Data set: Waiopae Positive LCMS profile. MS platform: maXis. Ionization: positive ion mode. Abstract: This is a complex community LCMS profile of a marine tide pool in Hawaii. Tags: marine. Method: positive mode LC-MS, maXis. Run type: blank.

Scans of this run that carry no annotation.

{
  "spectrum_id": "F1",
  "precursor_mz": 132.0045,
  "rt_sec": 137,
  "ms2": [[121.0218, 100], [112.0174, 80], [99.0129, 53], [100.0128, 53], [114.9724, 40], [110.0229, 38], [113.9662, 37], [117.9582, 34], [101.0034, 31], [111.0210, 28], [101.9327, 25], [126.9641, 23], [115.9660, 19], [113.1123, 11]]
}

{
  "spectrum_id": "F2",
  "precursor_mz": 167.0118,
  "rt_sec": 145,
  "ms2": [[131.9339, 100], [124.0901, 69], [135.0214, 69], [150.0378, 69], [148.0376, 67], [144.0155, 65], [102.9509, 64], [167.0155, 64], [148.0546, 62], [106.9062, 55], [125.9912, 55], [160.9608, 55], [149.9672, 49], [125.0666, 45], [143.9924, 45], [84.9584, 16], [147.9505, 16], [143.8699, 9], [150.8622, 9]]
}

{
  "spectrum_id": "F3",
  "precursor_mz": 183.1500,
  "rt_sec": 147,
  "ms2": [[159.9694, 100], [156.1415, 89], [141.9576, 60], [183.1467, 58], [113.9618, 46], [99.9508, 35], [151.0698, 33], [165.0044, 33], [160.9658, 32], [177.1266, 32], [140.9915, 30], [112.9623, 28], [169.9500, 28], [177.9957, 28], [179.9802, 27], [141.0080, 26], [88.9343, 26], [128.0348, 24], [130.9512, 24], [139.9828, 24], [143.9608, 24], [142.9579, 23]]
}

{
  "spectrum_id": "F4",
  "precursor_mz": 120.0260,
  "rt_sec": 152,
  "ms2": [[97.9926, 100], [113.9619, 93], [82.9870, 76], [101.0189, 76], [101.9327, 42]]
}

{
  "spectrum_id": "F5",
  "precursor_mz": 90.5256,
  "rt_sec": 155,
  "ms2": [[79.0175, 100], [88.0232, 52], [79.1099, 13], [88.1233, 7], [79.0940, 4]]
}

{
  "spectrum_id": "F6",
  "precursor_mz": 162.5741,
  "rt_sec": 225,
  "ms2": [[151.0658, 100], [128.0485, 74], [119.0242, 72], [137.0605, 62], [149.0643, 58], [140.0582, 55], [109.0199, 52], [160.0715, 51], [145.1010, 47], [145.1177, 45], [105.9340, 44], [101.0333, 42], [150.0745, 38], [81.9631, 35], [125.9779, 29], [143.9965, 25], [117.9766, 13]]
}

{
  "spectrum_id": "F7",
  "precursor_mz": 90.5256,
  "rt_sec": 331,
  "ms2": [[88.0245, 100], [79.0185, 72], [90.5234, 51], [88.5232, 29], [78.9932, 23], [79.2195, 12], [85.7889, 3]]
}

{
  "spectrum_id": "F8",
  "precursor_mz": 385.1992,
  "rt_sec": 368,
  "ms2": [[133.0645, 100], [105.0759, 59], [347.1187, 54], [251.1450, 52], [157.0093, 35], [106.0668, 32], [165.9198, 32], [276.0856, 32], [252.9813, 30], [301.0855, 29], [134.0679, 28], [226.1404, 27], [313.1976, 27], [251.1325, 24], [302.8580, 24], [323.0994, 22], [117.9590, 21], [361.8490, 19], [251.1278, 18], [259.1538, 17], [243.1948, 7], [356.2841, 7]]
}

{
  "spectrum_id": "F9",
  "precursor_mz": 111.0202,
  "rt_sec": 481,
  "ms2": [[100.0100, 100], [97.0088, 97], [78.9949, 82], [87.0087, 79], [99.0119, 67], [109.0218, 62], [98.0043, 36], [108.8911, 26], [100.8993, 8]]
}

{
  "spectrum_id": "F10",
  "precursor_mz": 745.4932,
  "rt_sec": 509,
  "ms2": [[745.4971, 100], [184.0703, 72], [685.4818, 63], [277.1629, 37], [231.1622, 32], [686.5129, 31], [360.1343, 27], [249.1606, 26], [308.2072, 25], [184.9759, 24], [685.5754, 24], [305.1047, 23], [663.4813, 23], [311.1126, 22], [427.2731, 22], [124.0878, 21], [212.9898, 21], [313.1804, 21], [714.5299, 21], [496.3478, 21], [550.3224, 21], [551.3528, 21]]
}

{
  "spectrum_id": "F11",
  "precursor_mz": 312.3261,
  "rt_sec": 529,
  "ms2": [[312.3274, 100], [245.1713, 27], [85.0996, 25], [175.1002, 23], [191.1272, 23], [133.9261, 22], [264.8574, 21], [207.1485, 20], [294.1024, 19], [272.2637, 18], [225.0417, 16], [111.0261, 16], [271.2646, 12], [195.2005, 9], [255.1305, 8]]
}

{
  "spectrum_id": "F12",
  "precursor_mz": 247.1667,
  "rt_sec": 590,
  "ms2": [[124.0865, 100], [247.1672, 34], [125.0939, 19], [165.1162, 10], [148.0885, 9], [206.1387, 8], [205.1037, 7], [125.9416, 7], [124.1568, 6], [205.1265, 6], [141.0689, 6], [107.0562, 5], [125.0684, 4], [228.1747, 4], [125.8702, 4], [186.1074, 4], [166.1039, 4], [190.1189, 4], [207.1563, 4], [93.9600, 4], [189.1114, 3], [191.1237, 3]]
}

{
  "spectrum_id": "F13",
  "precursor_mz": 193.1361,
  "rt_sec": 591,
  "ms2": [[150.0665, 100], [193.1381, 96], [164.0856, 58], [152.0852, 43], [147.9984, 41], [124.8928, 26], [92.0444, 9], [103.1039, 9], [158.8656, 9], [179.9448, 9]]
}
